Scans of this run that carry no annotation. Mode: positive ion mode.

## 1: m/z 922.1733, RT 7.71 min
158.9644 | 62; 200.9475 | 37; 226.9556 | 67; 301.0670 | 69; 301.1407 | 1000; 302.1443 | 110; 303.1452 | 58; 304.1386 | 30; 310.9377 | 29; 349.0627 | 46;
380.9538 | 30; 446.8965 | 29; 514.8817 | 28; 644.0097 | 54

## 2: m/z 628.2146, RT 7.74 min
104.0783 | 29; 104.1019 | 27; 146.9807 | 47; 158.9663 | 32; 200.9498 | 73; 296.8809 | 34; 301.1411 | 1000; 302.0984 | 48; 302.1388 | 136; 303.1465 | 50;
349.0569 | 150; 350.0595 | 33; 395.9283 | 26; 569.3530 | 30

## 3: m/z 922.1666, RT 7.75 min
158.9668 | 44; 200.9471 | 73; 226.9553 | 112; 291.0589 | 33; 301.0841 | 76; 301.1386 | 1000; 302.1369 | 138; 303.1394 | 60; 342.1601 | 34; 378.9055 | 76;
446.8751 | 49; 514.8884 | 48; 582.8650 | 40; 666.4213 | 35

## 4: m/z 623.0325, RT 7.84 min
125.9902 | 103; 301.1445 | 146; 331.9532 | 115; 351.9602 | 95; 393.9702 | 227; 413.9763 | 191; 415.9726 | 147; 455.9902 | 198; 475.9934 | 254; 477.9851 | 296;
540.0093 | 1000; 541.0161 | 112; 558.0115 | 319; 623.0339 | 836

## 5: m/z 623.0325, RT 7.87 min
301.1386 | 164; 331.9525 | 134; 351.9592 | 161; 393.9279 | 98; 393.9710 | 252; 413.9778 | 178; 415.9694 | 181; 455.9908 | 269; 475.9955 | 208; 477.9874 | 438;
540.0081 | 1000; 541.0132 | 167; 558.0118 | 446; 623.0316 | 890

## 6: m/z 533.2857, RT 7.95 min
135.0027 | 62; 159.0729 | 61; 160.0825 | 49; 173.0859 | 45; 179.0989 | 43; 187.1477 | 78; 200.9510 | 112; 215.1389 | 145; 226.9515 | 53; 245.0772 | 161;
270.9902 | 50; 477.2262 | 83; 531.3099 | 55; 533.2890 | 1000

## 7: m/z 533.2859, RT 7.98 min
131.0798 | 80; 134.9996 | 43; 145.0476 | 47; 145.0672 | 57; 159.0707 | 47; 163.0791 | 44; 171.0060 | 57; 200.9503 | 65; 216.9222 | 51; 245.0762 | 178;
311.1937 | 40; 329.2410 | 147; 477.2284 | 58; 533.2817 | 1000

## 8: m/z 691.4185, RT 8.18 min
184.0716 | 64; 189.0218 | 50; 200.9549 | 59; 216.9295 | 76; 226.9568 | 69; 301.1400 | 752; 302.1445 | 91; 303.1520 | 21; 342.1609 | 22; 352.8905 | 21;
413.1273 | 25; 413.2637 | 1000; 414.2665 | 287; 415.2674 | 81

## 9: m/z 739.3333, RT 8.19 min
126.0574 | 54; 158.9623 | 41; 189.0160 | 94; 200.9538 | 83; 226.9507 | 32; 301.1397 | 233; 302.1423 | 61; 349.0255 | 56; 349.0784 | 37; 413.1540 | 54;
413.2658 | 1000; 414.2110 | 102; 414.2618 | 235; 415.2571 | 41

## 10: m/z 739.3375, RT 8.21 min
135.0028 | 106; 146.9756 | 61; 200.9514 | 131; 216.9161 | 126; 226.9512 | 193; 234.9117 | 64; 270.9851 | 61; 301.1413 | 389; 310.9274 | 85; 349.0332 | 83;
349.0602 | 120; 413.1816 | 56; 413.2612 | 1000; 414.2663 | 308

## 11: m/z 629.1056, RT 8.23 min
158.9646 | 79; 184.8968 | 80; 188.9923 | 49; 200.9498 | 66; 218.9283 | 50; 242.9219 | 49; 286.9869 | 88; 301.0535 | 54; 301.1418 | 1000; 302.1448 | 294;
349.0523 | 168; 362.9330 | 51; 627.1431 | 70

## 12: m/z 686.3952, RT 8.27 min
184.0714 | 101; 200.9420 | 33; 226.9479 | 100; 234.9062 | 35; 264.2596 | 40; 348.9649 | 43; 349.0565 | 1000; 350.0616 | 233; 351.0594 | 32; 352.3193 | 32;
360.3203 | 200; 361.3293 | 48; 367.0655 | 32; 683.4418 | 48

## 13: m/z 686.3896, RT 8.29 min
184.0711 | 87; 185.0757 | 43; 190.9388 | 40; 200.9541 | 48; 216.9211 | 44; 226.9473 | 64; 301.1406 | 39; 349.0551 | 1000; 350.0588 | 214; 351.0735 | 45;
360.2612 | 44; 360.3232 | 204; 367.0565 | 76; 368.0848 | 41

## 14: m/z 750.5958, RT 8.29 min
184.0676 | 82; 189.0197 | 57; 226.9536 | 86; 301.1427 | 117; 302.1473 | 43; 336.9201 | 46; 352.8950 | 65; 360.3141 | 70; 362.9282 | 59; 413.2600 | 1000;
414.1976 | 48; 414.2675 | 301; 415.2704 | 66; 454.2902 | 90

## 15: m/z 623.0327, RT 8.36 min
226.9451 | 191; 301.1376 | 233; 331.9557 | 189; 393.9724 | 387; 413.9729 | 238; 415.9702 | 203; 455.9875 | 293; 457.9825 | 133; 475.9965 | 361; 477.9955 | 450;
540.0062 | 1000; 541.0031 | 247; 558.0146 | 283; 623.0310 | 1000

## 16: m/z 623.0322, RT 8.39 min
289.9422 | 127; 291.9375 | 119; 301.1390 | 153; 351.9561 | 136; 393.9700 | 214; 413.9802 | 159; 415.9707 | 162; 455.9857 | 265; 475.9907 | 216; 477.9851 | 432;
539.9503 | 263; 540.0040 | 1000; 558.0125 | 284; 623.0372 | 895

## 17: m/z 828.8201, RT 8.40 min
158.9596 | 60; 174.9523 | 49; 184.0727 | 1000; 200.9428 | 110; 207.0141 | 51; 216.9232 | 220; 226.9260 | 96; 226.9529 | 291; 286.9019 | 40; 310.9099 | 43;
352.9152 | 122; 420.8924 | 64; 489.3003 | 98; 490.3064 | 75

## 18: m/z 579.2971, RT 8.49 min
135.0028 | 80; 158.9662 | 67; 175.0314 | 62; 200.9521 | 58; 252.8760 | 119; 301.0348 | 53; 301.1409 | 1000; 302.1413 | 269; 352.9113 | 53; 577.1341 | 56

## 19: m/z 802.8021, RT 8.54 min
112.0826 | 35; 134.9994 | 33; 158.9666 | 69; 184.0732 | 1000; 185.0674 | 41; 190.9183 | 52; 200.9505 | 163; 226.9517 | 194; 259.9340 | 39; 270.9759 | 94;
310.9213 | 39; 336.9196 | 80; 394.8655 | 33; 430.9142 | 34

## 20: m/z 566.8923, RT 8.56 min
158.9662 | 610; 216.9191 | 71; 226.8742 | 57; 226.9516 | 1000; 229.8955 | 57; 234.9589 | 56; 285.7995 | 51; 296.0185 | 53; 296.9108 | 55; 311.2994 | 81;
312.3158 | 99; 362.9065 | 79; 511.3940 | 53; 565.1736 | 529

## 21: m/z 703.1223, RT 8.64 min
158.9658 | 252; 184.0706 | 618; 184.8903 | 76; 200.9476 | 115; 226.9502 | 1000; 264.2736 | 72; 270.9737 | 68; 294.8613 | 82; 294.9371 | 89; 320.8684 | 67;
362.8501 | 75; 362.9309 | 91; 701.1868 | 82; 703.1295 | 648

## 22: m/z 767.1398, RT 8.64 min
158.9565 | 57; 174.9493 | 50; 184.0766 | 58; 200.9529 | 96; 216.9201 | 71; 226.9509 | 495; 227.9504 | 46; 270.9849 | 54; 336.9183 | 83; 404.9098 | 55;
430.8987 | 44; 441.3060 | 151; 443.2975 | 55; 767.1418 | 1000

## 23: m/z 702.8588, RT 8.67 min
158.9361 | 67; 158.9623 | 140; 184.0735 | 240; 200.9524 | 64; 216.9071 | 62; 226.9468 | 1000; 294.8624 | 50; 294.9358 | 73; 362.8497 | 110; 362.9257 | 188;
364.9317 | 60; 430.8422 | 94; 430.9134 | 119; 701.2307 | 77

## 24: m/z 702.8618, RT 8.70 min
158.9388 | 61; 158.9611 | 130; 184.0727 | 402; 200.9516 | 85; 226.9509 | 1000; 294.8722 | 60; 294.9431 | 86; 362.8461 | 154; 362.9315 | 87; 430.8373 | 98;
430.8789 | 63; 430.9244 | 89; 644.0156 | 98; 701.1973 | 70

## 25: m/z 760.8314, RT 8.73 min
158.9633 | 187; 184.0634 | 90; 200.9352 | 91; 200.9552 | 164; 216.9271 | 419; 226.9171 | 122; 226.9524 | 1000; 284.8361 | 66; 294.9306 | 72; 301.1353 | 76;
301.1613 | 127; 352.9039 | 153; 378.9128 | 62; 437.1979 | 188

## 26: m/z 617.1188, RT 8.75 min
158.9593 | 36; 200.9542 | 19; 216.9195 | 26; 226.8715 | 22; 226.9525 | 74; 284.8175 | 22; 342.7702 | 21; 347.0910 | 18; 352.9244 | 25; 357.0651 | 21;
380.9726 | 19; 540.0012 | 18; 617.1179 | 1000

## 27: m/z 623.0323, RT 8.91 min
158.9608 | 286; 216.9238 | 607; 226.9513 | 326; 351.9552 | 219; 393.9724 | 343; 413.9777 | 221; 455.9917 | 223; 457.9751 | 201; 475.9985 | 265; 477.9940 | 429;
540.0029 | 1000; 557.9587 | 165; 558.0099 | 333; 623.0286 | 755

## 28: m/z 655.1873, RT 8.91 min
135.0049 | 66; 158.9675 | 66; 200.9522 | 90; 216.9146 | 38; 218.8999 | 29; 226.9446 | 69; 244.9776 | 58; 312.8264 | 29; 336.9289 | 37; 368.9409 | 29;
380.9474 | 33; 516.3698 | 28; 653.1790 | 92; 655.1860 | 1000

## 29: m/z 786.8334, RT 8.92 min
174.9493 | 88; 184.0728 | 103; 200.9530 | 133; 226.9510 | 110; 242.9414 | 82; 243.9442 | 46; 310.9193 | 71; 378.9124 | 56; 782.1671 | 48; 783.1872 | 876;
784.1891 | 1000; 785.0564 | 51; 785.0992 | 85; 785.1830 | 613

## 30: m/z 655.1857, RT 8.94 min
134.9815 | 21; 135.0021 | 72; 158.9641 | 25; 200.9523 | 78; 216.9231 | 39; 226.9201 | 22; 226.9518 | 72; 244.9767 | 38; 270.9739 | 23; 324.8962 | 27;
368.8820 | 21; 380.8997 | 23; 653.1656 | 44; 655.1846 | 1000

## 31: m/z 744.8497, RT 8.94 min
158.9655 | 144; 167.0525 | 142; 200.9514 | 1000; 226.9453 | 300; 239.0894 | 138; 270.9848 | 150; 299.0539 | 272; 300.0620 | 274; 301.0536 | 204; 301.1359 | 135;
336.9254 | 666; 404.8735 | 140; 404.9264 | 250; 472.9001 | 160

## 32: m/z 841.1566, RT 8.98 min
158.9631 | 138; 184.0747 | 93; 200.9480 | 159; 226.9491 | 633; 310.9396 | 53; 336.9310 | 93; 352.8949 | 51; 362.9221 | 145; 368.8895 | 47; 430.9096 | 91;
498.9124 | 47; 504.8610 | 47; 839.1924 | 59; 841.1521 | 1000

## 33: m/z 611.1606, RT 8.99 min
135.0050 | 63; 158.9644 | 148; 174.9535 | 38; 200.9526 | 1000; 226.8839 | 32; 226.9572 | 46; 241.1792 | 26; 245.0790 | 38; 270.9763 | 63; 272.0353 | 33;
336.9299 | 67; 352.9021 | 42; 611.1620 | 626

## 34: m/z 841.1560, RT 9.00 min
135.0073 | 51; 158.9650 | 167; 200.9566 | 170; 226.9526 | 841; 336.9133 | 54; 362.9221 | 176; 368.8853 | 69; 378.8758 | 42; 404.9080 | 70; 430.9088 | 186;
498.9167 | 44; 838.2183 | 59; 839.2377 | 42; 841.1606 | 1000

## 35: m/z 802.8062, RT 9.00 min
158.9555 | 130; 184.0726 | 518; 200.9529 | 371; 216.9191 | 79; 226.9515 | 1000; 260.9098 | 89; 270.9714 | 119; 294.9266 | 76; 326.9045 | 89; 328.8900 | 84;
336.9262 | 186; 394.8876 | 76; 430.9110 | 93; 543.1246 | 70

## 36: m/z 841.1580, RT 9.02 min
158.9623 | 185; 184.0696 | 90; 200.9489 | 334; 216.9190 | 69; 226.9503 | 1000; 294.9346 | 124; 336.9278 | 121; 362.9239 | 173; 363.9301 | 71; 368.8731 | 97;
430.9136 | 230; 540.8972 | 46; 838.1849 | 65; 841.1556 | 858

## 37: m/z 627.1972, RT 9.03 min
135.0045 | 79; 158.9691 | 128; 200.9534 | 234; 216.8828 | 97; 216.9207 | 381; 218.9166 | 165; 226.9526 | 387; 284.8127 | 70; 301.1376 | 555; 302.1442 | 97;
310.9286 | 68; 352.8897 | 78; 625.1678 | 88; 627.1945 | 1000

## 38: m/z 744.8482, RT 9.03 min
158.9599 | 126; 200.9518 | 1000; 216.9313 | 72; 226.9521 | 293; 233.8818 | 56; 244.9714 | 59; 301.1389 | 52; 302.1455 | 56; 326.9107 | 50; 336.9212 | 261;
370.8774 | 61; 378.9112 | 57; 404.9063 | 108; 743.2198 | 52

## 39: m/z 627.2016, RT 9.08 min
158.9610 | 155; 176.0658 | 49; 200.9523 | 287; 216.9212 | 362; 218.9203 | 75; 226.9500 | 409; 284.8174 | 41; 284.9795 | 43; 301.1364 | 377; 302.1399 | 119;
349.0600 | 78; 354.8711 | 41; 625.0376 | 72; 625.1744 | 1000

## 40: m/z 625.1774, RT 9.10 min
158.9658 | 213; 200.9523 | 213; 216.9201 | 223; 226.9504 | 310; 301.1376 | 351; 393.9721 | 84; 455.9895 | 135; 475.9973 | 97; 540.0115 | 201; 541.0118 | 95;
622.0345 | 936; 623.0460 | 247; 623.1538 | 87; 625.1841 | 1000

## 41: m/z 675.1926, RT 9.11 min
158.9648 | 37; 174.9474 | 28; 200.9507 | 1000; 201.0092 | 29; 216.9240 | 57; 226.9514 | 99; 252.8699 | 28; 268.9295 | 47; 270.9834 | 30; 285.9957 | 32;
320.8493 | 33; 336.9299 | 141; 349.0491 | 35; 404.9200 | 34

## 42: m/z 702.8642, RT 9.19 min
158.9632 | 279; 200.9527 | 90; 216.9244 | 32; 226.9509 | 1000; 294.9399 | 32; 326.9120 | 28; 336.9190 | 30; 355.0690 | 29; 362.8739 | 37; 362.9299 | 142;
363.1791 | 29; 394.8869 | 31; 428.9955 | 39; 700.1977 | 29

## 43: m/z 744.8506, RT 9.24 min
158.9378 | 50; 158.9702 | 35; 200.9511 | 1000; 201.9544 | 80; 216.9291 | 53; 226.9503 | 296; 268.9374 | 48; 270.9761 | 141; 336.9281 | 245; 343.2170 | 35;
352.8799 | 35; 404.9159 | 65; 472.9002 | 39; 742.6127 | 35

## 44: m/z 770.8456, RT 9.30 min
134.9958 | 46; 158.9650 | 159; 159.9705 | 48; 200.9479 | 113; 216.9266 | 52; 226.9527 | 1000; 227.9594 | 41; 244.9799 | 36; 294.8743 | 36; 294.9261 | 37;
362.9297 | 146; 363.9298 | 29; 368.8842 | 30; 430.9081 | 74

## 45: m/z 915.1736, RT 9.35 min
158.9677 | 74; 200.9512 | 482; 226.8989 | 80; 226.9507 | 302; 294.9302 | 132; 336.9260 | 127; 352.8959 | 106; 368.8856 | 76; 370.8818 | 65; 404.8867 | 70;
404.9193 | 70; 436.8742 | 90; 540.8826 | 63; 915.1764 | 1000

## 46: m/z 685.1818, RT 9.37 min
134.9982 | 243; 158.9624 | 447; 200.9477 | 431; 216.9238 | 744; 217.0705 | 171; 218.9160 | 191; 226.9505 | 1000; 245.0788 | 177; 305.0369 | 229; 336.9081 | 227;
344.8615 | 173; 349.0626 | 163; 357.0484 | 181; 683.1780 | 165

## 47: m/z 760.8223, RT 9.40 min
158.9691 | 244; 200.9501 | 223; 216.9216 | 377; 218.9184 | 184; 226.9028 | 100; 226.9518 | 1000; 227.9599 | 51; 284.9109 | 84; 294.9341 | 92; 352.8950 | 195;
354.8606 | 81; 362.9221 | 86; 404.9092 | 65; 420.8816 | 75

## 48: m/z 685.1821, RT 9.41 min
156.9822 | 65; 158.9630 | 143; 200.9486 | 284; 206.8996 | 82; 216.9276 | 505; 218.9082 | 96; 218.9331 | 75; 226.9521 | 429; 231.0895 | 59; 342.8593 | 68;
349.0614 | 163; 352.9053 | 71; 683.1791 | 82; 685.1780 | 1000

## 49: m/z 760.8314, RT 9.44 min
134.9989 | 62; 158.9586 | 148; 200.9526 | 130; 216.8899 | 54; 216.9240 | 385; 218.9179 | 90; 226.9524 | 1000; 245.0756 | 55; 286.0263 | 49; 294.9414 | 71;
352.8954 | 140; 362.9404 | 64; 420.8840 | 73; 437.2010 | 76

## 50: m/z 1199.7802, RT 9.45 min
158.9640 | 13; 200.9507 | 14; 226.9542 | 42; 336.9349 | 10; 352.9039 | 10; 420.8776 | 13; 430.9127 | 17; 490.8458 | 14; 556.8809 | 11; 569.3290 | 11;
624.8500 | 16; 1197.7689 | 109; 1198.0759 | 11; 1199.7759 | 1000

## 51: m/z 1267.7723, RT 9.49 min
226.9494 | 289; 472.9030 | 70; 556.8726 | 68; 624.8029 | 46; 1033.2821 | 47; 1198.7877 | 75; 1199.7885 | 1000; 1200.3973 | 49; 1200.6409 | 123; 1200.7894 | 791;
1201.7810 | 264; 1202.7991 | 114

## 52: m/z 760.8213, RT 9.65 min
158.9625 | 180; 200.9491 | 133; 216.9204 | 328; 218.9213 | 157; 226.9494 | 1000; 299.0633 | 116; 352.8982 | 121; 354.8967 | 72; 362.9299 | 76; 537.1489 | 116;
757.2135 | 68; 757.2681 | 82; 758.2523 | 163; 759.2535 | 120

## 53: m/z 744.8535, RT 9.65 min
135.0022 | 68; 158.9650 | 119; 200.9519 | 1000; 218.9156 | 98; 226.9498 | 493; 270.9762 | 311; 336.8715 | 61; 336.9238 | 507; 352.9009 | 74; 404.8858 | 133;
404.9227 | 147; 472.9016 | 150; 743.1400 | 78; 743.2017 | 91

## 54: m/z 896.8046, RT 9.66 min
158.9647 | 311; 200.9505 | 130; 216.9203 | 371; 218.9117 | 89; 226.9479 | 1000; 284.9067 | 109; 349.0423 | 77; 352.8884 | 240; 362.9107 | 239; 420.8332 | 92;
420.8803 | 120; 430.9147 | 155; 488.8823 | 88; 556.8484 | 117

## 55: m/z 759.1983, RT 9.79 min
158.9603 | 125; 200.9495 | 107; 216.9267 | 363; 218.9145 | 93; 226.9515 | 1000; 294.9321 | 51; 336.9313 | 95; 352.8974 | 105; 354.9006 | 70; 362.9365 | 72;
420.8485 | 68; 420.8828 | 65; 757.2584 | 56; 759.2007 | 634

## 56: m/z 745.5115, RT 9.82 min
135.0087 | 107; 200.9538 | 1000; 216.9218 | 78; 226.9553 | 224; 268.9371 | 98; 270.9670 | 188; 336.9281 | 393; 352.8875 | 63; 404.8333 | 77; 404.9291 | 152;
685.3112 | 84; 685.4310 | 421; 686.3915 | 96; 686.4376 | 292

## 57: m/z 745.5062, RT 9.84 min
158.9615 | 167; 200.9523 | 1000; 216.9233 | 70; 226.9487 | 166; 270.9073 | 59; 270.9781 | 193; 272.0167 | 68; 336.9263 | 305; 362.9177 | 82; 404.9139 | 144;
685.3676 | 82; 685.4340 | 530; 686.4209 | 116; 743.1599 | 84

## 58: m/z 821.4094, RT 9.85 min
158.9447 | 31; 200.9515 | 40; 216.9222 | 80; 218.9184 | 51; 226.9518 | 178; 336.9241 | 32; 410.8466 | 33; 685.4335 | 1000; 686.2319 | 39; 686.4342 | 319;
687.4420 | 104; 726.4836 | 32; 818.2495 | 80; 819.2602 | 86

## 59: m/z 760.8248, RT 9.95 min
101.0745 | 66; 158.9624 | 347; 200.9491 | 81; 216.8810 | 63; 216.9220 | 458; 218.9128 | 59; 218.9299 | 59; 226.9497 | 1000; 227.9588 | 70; 294.9341 | 131;
352.8898 | 155; 420.8790 | 78; 759.1538 | 76; 759.2037 | 84

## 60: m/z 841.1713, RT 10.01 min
158.9616 | 72; 200.9505 | 52; 216.9138 | 39; 226.8877 | 26; 226.9506 | 1000; 227.9528 | 63; 294.9389 | 95; 336.9304 | 58; 362.9245 | 249; 430.9103 | 209;
431.9189 | 27; 702.6067 | 52; 839.1714 | 777; 841.1727 | 636

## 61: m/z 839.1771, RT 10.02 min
158.9626 | 85; 200.9541 | 20; 226.9499 | 702; 227.9408 | 21; 227.9566 | 30; 294.9391 | 45; 336.9229 | 25; 362.9237 | 196; 430.9155 | 102; 498.8577 | 19;
498.9015 | 32; 566.8951 | 18; 701.6096 | 30; 839.1774 | 1000

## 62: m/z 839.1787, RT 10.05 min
158.9663 | 12; 226.9515 | 88; 294.9387 | 10; 299.0633 | 7; 355.0640 | 6; 356.0707 | 6; 357.0611 | 10; 362.9259 | 34; 430.9102 | 21; 701.6156 | 7;
839.1780 | 1000

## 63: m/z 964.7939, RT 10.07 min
158.9669 | 143; 200.9552 | 178; 216.9234 | 197; 218.9169 | 114; 226.9489 | 1000; 270.9793 | 84; 336.9127 | 155; 352.8974 | 197; 362.9215 | 255; 420.8778 | 312;
430.9152 | 138; 488.8864 | 121; 556.8739 | 79; 685.4271 | 100

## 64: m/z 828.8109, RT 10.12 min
158.9617 | 199; 200.9525 | 194; 216.9240 | 448; 218.9081 | 100; 226.9508 | 1000; 294.9393 | 94; 301.1369 | 366; 336.9355 | 106; 352.8975 | 232; 354.9043 | 81;
362.9253 | 204; 420.8669 | 180; 553.4530 | 148; 609.1770 | 92

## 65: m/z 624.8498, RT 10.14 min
158.9612 | 318; 200.9505 | 149; 216.9213 | 275; 218.9221 | 109; 226.9466 | 491; 301.1091 | 61; 301.1441 | 106; 393.9557 | 78; 477.9913 | 66; 540.0093 | 127;
621.8897 | 70; 622.0287 | 1000; 622.9341 | 62; 623.0266 | 259

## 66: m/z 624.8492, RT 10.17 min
158.9645 | 376; 200.9542 | 216; 216.9237 | 300; 218.9205 | 116; 226.9504 | 650; 301.1317 | 66; 340.3557 | 78; 393.9695 | 66; 413.9708 | 69; 476.0001 | 62;
477.9865 | 100; 540.0076 | 229; 622.0270 | 1000; 623.0328 | 277

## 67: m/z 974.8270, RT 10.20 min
135.0049 | 44; 158.9623 | 168; 200.9176 | 54; 226.8911 | 43; 226.9507 | 1000; 227.9384 | 52; 294.9407 | 176; 301.1273 | 75; 362.8736 | 81; 362.9251 | 499;
430.8205 | 42; 430.9130 | 453; 498.8960 | 186; 566.8699 | 71

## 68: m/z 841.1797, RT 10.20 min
158.9671 | 88; 200.9570 | 61; 226.9521 | 1000; 227.9602 | 29; 294.9402 | 141; 336.9312 | 41; 362.9281 | 235; 363.9237 | 32; 430.8542 | 31; 430.9069 | 205;
498.9113 | 27; 839.0293 | 30; 839.1771 | 342; 841.1755 | 350

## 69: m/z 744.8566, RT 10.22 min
135.0018 | 68; 158.9616 | 117; 200.9518 | 1000; 202.9631 | 35; 216.9186 | 42; 226.8988 | 46; 226.9499 | 174; 270.9757 | 247; 336.9274 | 263; 337.9265 | 40;
362.9157 | 62; 404.8777 | 43; 404.9147 | 121; 472.8994 | 50

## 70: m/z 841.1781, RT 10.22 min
135.0016 | 28; 158.9649 | 114; 200.9522 | 65; 226.9511 | 1000; 227.9525 | 66; 294.9401 | 71; 336.9298 | 25; 362.9259 | 272; 363.9253 | 28; 430.9185 | 262;
498.8617 | 23; 839.0743 | 44; 839.1832 | 236; 841.1823 | 202

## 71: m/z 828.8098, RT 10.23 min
158.9636 | 143; 200.9550 | 127; 216.9222 | 320; 218.9001 | 71; 218.9212 | 85; 226.9512 | 1000; 227.9429 | 65; 270.9761 | 70; 294.9364 | 98; 301.1486 | 100;
352.8953 | 152; 362.9216 | 82; 420.8847 | 60; 430.9147 | 92

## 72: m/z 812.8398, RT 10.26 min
135.0014 | 133; 158.9666 | 171; 200.9159 | 81; 200.9530 | 1000; 218.9299 | 60; 226.9013 | 62; 226.9471 | 556; 227.9558 | 80; 270.9728 | 277; 336.9236 | 358;
362.9231 | 65; 404.8844 | 75; 404.9174 | 161; 474.9147 | 115

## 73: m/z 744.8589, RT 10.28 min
135.0003 | 59; 200.9039 | 46; 200.9515 | 1000; 202.9696 | 52; 202.9859 | 65; 204.9870 | 39; 218.9054 | 43; 226.9245 | 109; 226.9513 | 300; 268.9437 | 41;
269.9738 | 62; 270.9768 | 135; 336.9237 | 317; 404.9077 | 68

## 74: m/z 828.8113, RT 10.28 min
158.9642 | 135; 200.9514 | 150; 216.9226 | 570; 218.9168 | 109; 226.9512 | 1000; 227.9532 | 107; 270.9801 | 106; 294.9356 | 88; 352.8945 | 216; 354.8784 | 84;
362.9323 | 168; 404.9109 | 80; 420.8850 | 130; 430.9120 | 109

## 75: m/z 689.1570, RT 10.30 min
158.9640 | 75; 200.9461 | 85; 216.9196 | 144; 225.0490 | 70; 226.9487 | 275; 357.0599 | 70; 359.0233 | 85; 361.0257 | 84; 420.8687 | 71; 430.0923 | 85;
685.4261 | 132; 686.4385 | 183; 687.4506 | 95; 689.1575 | 1000

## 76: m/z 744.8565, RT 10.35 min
135.0025 | 185; 158.9618 | 150; 200.9510 | 1000; 201.9566 | 116; 216.9211 | 139; 225.0518 | 45; 226.9173 | 42; 226.9513 | 307; 265.9522 | 53; 270.9769 | 313;
271.9720 | 41; 310.9222 | 44; 336.9200 | 257; 404.8559 | 46

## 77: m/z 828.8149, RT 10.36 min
158.9636 | 257; 200.9501 | 163; 216.9238 | 423; 226.9501 | 1000; 270.9661 | 123; 286.0360 | 90; 294.9245 | 81; 336.9301 | 112; 352.8950 | 245; 354.8960 | 83;
362.9181 | 159; 420.8763 | 144; 430.9018 | 123; 488.8768 | 123

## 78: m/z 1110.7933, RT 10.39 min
158.9648 | 259; 226.9525 | 1000; 294.9387 | 145; 352.8955 | 157; 362.8665 | 71; 362.9220 | 500; 430.9059 | 858; 498.8959 | 261; 540.8874 | 67; 566.8298 | 70;
566.8824 | 339; 634.8399 | 97; 634.8843 | 133; 702.8552 | 140

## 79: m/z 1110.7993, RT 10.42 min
158.9640 | 172; 216.9205 | 115; 226.9521 | 1000; 228.9563 | 89; 294.9391 | 96; 362.9238 | 481; 430.9121 | 511; 431.9069 | 91; 498.8997 | 287; 566.8615 | 161;
566.8917 | 269; 634.8571 | 93; 702.8716 | 132; 770.8490 | 124

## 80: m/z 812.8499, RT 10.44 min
135.0010 | 155; 158.9633 | 252; 200.9232 | 125; 200.9520 | 1000; 216.9196 | 79; 226.9501 | 581; 268.9465 | 92; 270.9771 | 250; 271.9825 | 90; 336.9270 | 489;
404.9153 | 121; 406.9424 | 87; 472.9008 | 102; 474.9445 | 81

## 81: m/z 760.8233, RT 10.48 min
158.9203 | 80; 158.9606 | 289; 200.9485 | 170; 216.9221 | 397; 218.9170 | 124; 226.9084 | 70; 226.9508 | 1000; 270.9868 | 70; 294.9290 | 170; 352.8931 | 200;
354.8987 | 86; 362.9168 | 100; 420.8787 | 115; 437.1950 | 79

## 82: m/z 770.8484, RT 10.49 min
158.9643 | 187; 200.9488 | 48; 226.9490 | 1000; 227.9560 | 36; 228.9521 | 30; 294.9324 | 87; 362.9249 | 147; 430.9144 | 92; 701.5887 | 47

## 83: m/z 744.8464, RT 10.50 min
135.0041 | 145; 158.9616 | 140; 198.0784 | 41; 200.9496 | 1000; 201.9585 | 42; 226.9464 | 317; 243.9442 | 45; 270.9298 | 43; 270.9778 | 167; 336.9216 | 173;
352.8899 | 38; 362.8919 | 36; 404.8916 | 95; 472.8981 | 54

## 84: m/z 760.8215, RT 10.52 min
158.9602 | 219; 176.0673 | 72; 200.9505 | 179; 216.9187 | 416; 218.9180 | 150; 226.9512 | 1000; 270.9783 | 64; 294.9337 | 147; 336.9299 | 131; 352.8922 | 103;
354.8994 | 60; 362.9403 | 115; 420.8842 | 104; 437.2045 | 57

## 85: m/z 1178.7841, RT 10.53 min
158.9599 | 219; 226.9016 | 70; 226.9507 | 1000; 294.9388 | 83; 362.9249 | 378; 420.8821 | 76; 430.9108 | 422; 431.9283 | 72; 498.9016 | 302; 566.8950 | 192;
634.8775 | 83; 702.8131 | 69; 702.8641 | 162; 838.8341 | 91

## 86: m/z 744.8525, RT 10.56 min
135.0016 | 43; 158.9646 | 133; 200.9509 | 1000; 201.9514 | 50; 216.9216 | 53; 218.9154 | 58; 226.9535 | 358; 270.9171 | 41; 270.9711 | 191; 336.9159 | 259;
338.9488 | 40; 362.9313 | 56; 404.9118 | 88; 406.9451 | 46

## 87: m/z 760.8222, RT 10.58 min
158.9603 | 113; 200.9496 | 128; 216.9232 | 402; 218.9179 | 292; 226.8797 | 67; 226.8984 | 91; 226.9486 | 1000; 270.9702 | 77; 294.9368 | 112; 352.8949 | 138;
362.9352 | 95; 420.8781 | 61; 422.8815 | 62; 437.1907 | 71

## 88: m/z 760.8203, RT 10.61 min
135.0031 | 70; 158.9630 | 232; 200.9534 | 141; 216.9228 | 432; 218.9250 | 60; 226.9064 | 81; 226.9513 | 1000; 284.9090 | 89; 336.9236 | 88; 352.8967 | 196;
354.8929 | 56; 362.9094 | 80; 430.9243 | 61; 437.1621 | 77

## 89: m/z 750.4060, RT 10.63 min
134.9923 | 36; 158.9610 | 63; 216.9238 | 34; 226.9495 | 204; 709.1598 | 37; 709.3790 | 1000; 710.2706 | 55; 710.3818 | 489; 711.2313 | 37; 711.3806 | 525;
712.2824 | 31; 712.3859 | 142; 713.3769 | 43; 750.4110 | 43

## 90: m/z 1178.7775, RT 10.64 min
158.9673 | 141; 226.9512 | 1000; 265.9556 | 82; 270.9712 | 91; 294.9300 | 94; 362.9248 | 347; 430.9114 | 594; 498.9045 | 308; 566.8856 | 232; 634.8692 | 225;
635.8901 | 78; 702.8517 | 193; 770.8629 | 111; 838.8367 | 76

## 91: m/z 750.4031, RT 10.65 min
158.9655 | 48; 200.9524 | 64; 216.9201 | 46; 226.9504 | 139; 270.9780 | 40; 693.3458 | 35; 709.1434 | 36; 709.3799 | 1000; 710.2709 | 63; 710.3853 | 532;
711.3782 | 569; 712.3835 | 183; 713.3663 | 37; 750.4058 | 72

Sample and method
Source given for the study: animalia
MS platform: maXis
Preparation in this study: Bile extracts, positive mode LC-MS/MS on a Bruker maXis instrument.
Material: bile
Method: positive mode LC-MS/MS, maXis
Data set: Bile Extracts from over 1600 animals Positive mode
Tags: Bile Acids, Animals, Bile Salts
MassIVE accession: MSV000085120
